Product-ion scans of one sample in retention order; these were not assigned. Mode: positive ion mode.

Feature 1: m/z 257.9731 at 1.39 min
BIG PEAKS, over 33%: m/z 178.9450
MID-SIZE PEAKS, 8 to 33%: m/z 101.9454 134.9552 139.1103 151.9539 163.1418 165.1691 179.0658 179.9609 181.0904 196.9527 213.1118 239.1061 256.2614

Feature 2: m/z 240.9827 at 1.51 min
BIG PEAKS, over 33%: m/z 162.9717
MID-SIZE PEAKS, 8 to 33%: m/z 161.9616 163.9740 164.9684 180.9842
SMALL PEAKS, up to 8%: m/z 166.9464 179.0043 179.9429 179.9776 183.0641 201.0122 201.9785 203.0491 214.0860

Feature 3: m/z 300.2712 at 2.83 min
BIG PEAKS, over 33%: m/z 300.2749
MID-SIZE PEAKS, 8 to 33%: m/z 119.0831 133.0655 140.1508 162.9730 171.1076 171.1259 179.9567 202.0553 220.0971 226.0674 232.0922 239.2418 240.0850

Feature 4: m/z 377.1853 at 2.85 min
BIG PEAKS, over 33%: m/z 138.0965 143.0877 193.1187 209.1151 212.9287 245.0860 263.1251 264.1295 265.0253 265.1387 282.1488 293.1190 361.2045 375.1575

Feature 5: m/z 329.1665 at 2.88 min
BIG PEAKS, over 33%: m/z 329.1687
MID-SIZE PEAKS, 8 to 33%: m/z 197.0611 200.0204 219.0627 249.0750 249.1109 249.1469 251.1219 271.1635 279.1180 291.1154 315.2204 319.9912 327.2161

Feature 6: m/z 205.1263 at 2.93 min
BIG PEAKS, over 33%: m/z 178.1197
MID-SIZE PEAKS, 8 to 33%: m/z 119.0135 133.0984 145.0443 150.0023 158.0495 162.0353 162.9707 163.0453 167.0881 176.9838 179.1218 187.0837 199.0785

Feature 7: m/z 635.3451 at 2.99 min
BIG PEAKS, over 33%: m/z 329.1714
MID-SIZE PEAKS, 8 to 33%: m/z 327.1490 330.1754 496.7667
SMALL PEAKS, up to 8%: m/z 192.0948 257.1366 289.8839 310.0926 317.1420 327.0975 333.1694 368.1409 466.7105 557.3126

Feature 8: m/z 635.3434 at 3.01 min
BIG PEAKS, over 33%: m/z 329.1709
MID-SIZE PEAKS, 8 to 33%: m/z 327.1586 330.1741
SMALL PEAKS, up to 8%: m/z 125.0574 173.9703 175.0667 210.1123 249.1171 389.1501 400.0862 513.7178 633.0331 633.2895 635.3525

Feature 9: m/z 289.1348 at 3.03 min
BIG PEAKS, over 33%: m/z 139.0338 149.0970 155.0661 201.0674 208.0374 210.1210 221.1209 226.1381 229.1152 230.1193 243.1768 287.1271 287.1660 287.3162

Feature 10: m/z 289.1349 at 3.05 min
BIG PEAKS, over 33%: m/z 229.1203
MID-SIZE PEAKS, 8 to 33%: m/z 109.0623 128.0622 139.0384 155.0701 158.1138 159.1072 230.1225 248.0051 257.1250 271.1929 273.2112 287.1151 287.1621

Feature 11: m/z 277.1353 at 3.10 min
BIG PEAKS, over 33%: m/z 142.0400 157.0854 185.1333 191.0374 194.0533 197.1263 206.0329 234.1193 255.0922 258.1115 266.1513 275.1093 275.1602 275.2029

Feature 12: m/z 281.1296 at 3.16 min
BIG PEAKS, over 33%: m/z 220.0773 279.1175 279.1567
MID-SIZE PEAKS, 8 to 33%: m/z 134.1697 153.0979 194.0806 206.0726 209.1066 233.1058 238.0986 239.1154 249.1119 266.0924 279.1958

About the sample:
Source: Cyanobacteria
Instrument: maXis
Preparation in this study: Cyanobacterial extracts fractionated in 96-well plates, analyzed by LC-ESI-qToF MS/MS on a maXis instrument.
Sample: method: LC-ESI-qToF MS/MS, maXis
Project: Cyanobacteria
MassIVE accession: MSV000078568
